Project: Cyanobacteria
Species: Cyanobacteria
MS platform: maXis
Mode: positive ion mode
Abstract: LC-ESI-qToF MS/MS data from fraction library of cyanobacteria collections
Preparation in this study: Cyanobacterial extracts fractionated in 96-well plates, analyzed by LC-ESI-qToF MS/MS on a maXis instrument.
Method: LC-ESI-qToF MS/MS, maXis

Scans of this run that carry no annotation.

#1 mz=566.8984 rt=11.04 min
m/z: 96.1197 158.9638 183.1184 226.9513 227.9590 250.9787 268.3018 282.3141 294.9428 362.9265 363.9244 430.9146 431.9151 455.3091 476.3561 500.2662 517.7913 520.5791 563.3765 563.8380 564.6087 565.3452
I: 52 205 58 593 54 53 55 73 222 999 89 439 76 66 72 53 61 52 92 61 94 68

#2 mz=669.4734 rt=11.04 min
m/z: 122.0932 158.9617 185.1358 195.0686 226.9497 265.9550 265.9842 313.2972 362.9309 404.3278 415.1850 430.9111 498.9094 532.9682 631.5092 632.8422 634.8662 666.9861 667.4001 667.4770 667.5690 669.4681
I: 103 160 91 115 594 158 99 89 119 91 150 198 103 93 119 111 105 101 277 218 164 999

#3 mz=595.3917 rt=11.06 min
m/z: 134.0867 158.9643 184.8890 197.9757 226.9516 270.3349 294.9377 326.8867 340.3666 362.9277 388.8542 390.8786 399.2093 430.9211 493.7568 525.2917 526.3048 528.2883 573.9915 593.3703 593.4489 593.6327
I: 174 293 226 223 999 186 490 197 263 958 327 178 186 189 204 446 234 178 171 334 301 234

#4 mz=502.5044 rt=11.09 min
m/z: 129.9860 158.9632 166.0970 175.0126 226.9520 227.9540 228.9574 231.1046 232.8962 252.8723 265.9598 303.1220 320.8642 388.8514 389.8428 398.0442 437.2379 455.3248 465.2523 485.3549 496.9318 500.5218
I: 157 290 175 168 999 276 164 161 185 161 283 210 356 321 175 164 692 168 251 220 171 527

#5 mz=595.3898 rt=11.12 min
m/z: 158.9618 226.9517 240.2702 252.8711 283.2701 310.1370 312.3315 324.8567 331.1790 340.3581 359.2021 362.9230 430.9254 458.9455 486.9109 492.5441 497.2816 506.5641 509.2651 525.2885 539.3671 563.3726
I: 418 999 790 708 508 391 427 409 445 391 400 608 445 418 391 500 400 400 409 981 472 409

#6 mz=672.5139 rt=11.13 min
m/z: 132.9892 146.1190 158.9641 159.0401 197.8434 200.9541 226.9527 257.2084 265.9617 284.2625 378.8132 401.9301 402.9426 470.3008 571.4652 605.4456 669.3978 669.4641 669.9656 670.4681 670.6794 670.9702
I: 82 77 149 89 77 79 182 82 117 86 88 131 79 100 105 100 112 999 792 345 79 161

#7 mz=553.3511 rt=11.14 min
m/z: 155.0693 184.1100 238.2598 336.9189 352.9078 366.4273 389.1005 441.2148 442.2172 461.2505 466.4327 497.2060 497.2784 498.2829 499.2822 550.6245 550.6760 551.3525 551.4108 551.6238 551.8244 553.3557
I: 54 50 53 49 62 56 60 112 73 51 53 50 999 364 87 112 60 403 52 112 62 85

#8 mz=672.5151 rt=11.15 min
m/z: 146.1156 175.9075 191.0992 226.9483 283.2767 329.1320 362.9282 401.9280 405.1988 416.2666 469.9511 488.2995 538.1519 668.4693 668.6082 669.4031 669.4631 669.9632 670.4633 670.6064 670.6889 670.9651
I: 190 77 81 147 88 112 125 123 79 118 138 79 81 83 105 112 881 999 333 90 86 294

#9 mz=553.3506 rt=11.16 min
m/z: 282.3275 441.2189 442.2157 465.2451 497.2804 498.2867 499.2878 511.2590 550.6301 551.3480 551.5134 553.3510
I: 46 100 86 68 999 313 65 61 75 444 47 41

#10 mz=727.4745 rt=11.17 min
m/z: 184.8922 226.9516 252.8810 292.0034 299.3440 321.8590 351.0016 354.8114 412.9455 430.9010 454.3118 457.8651 464.5156 499.3409 635.8651 641.3743 663.4495 686.4152 723.5284 724.5234 724.5911 725.5851
I: 482 963 928 623 505 517 599 529 587 999 764 517 482 552 482 670 505 646 834 493 529 517

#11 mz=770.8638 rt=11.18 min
m/z: 158.9608 193.8891 226.9504 265.9608 294.9389 294.9697 320.8458 323.8975 362.9295 430.9182 469.9275 498.8987 566.8898 634.8883 635.8760 645.4110 702.8583 724.4033 725.5715 727.5779 728.4586 757.4476
I: 105 97 999 148 103 95 87 97 249 190 89 204 258 198 93 103 187 107 84 113 93 84

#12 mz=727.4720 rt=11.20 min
m/z: 107.0694 158.9641 197.9684 209.0402 226.9590 247.1292 292.2291 320.8629 321.8563 353.7977 388.8503 456.8441 456.9131 524.8230 685.5017 686.4158 693.4346 704.3892 706.4561 707.7156 724.4063 727.4625
I: 65 69 65 72 166 72 82 84 64 82 73 219 67 193 75 84 65 70 67 65 65 999
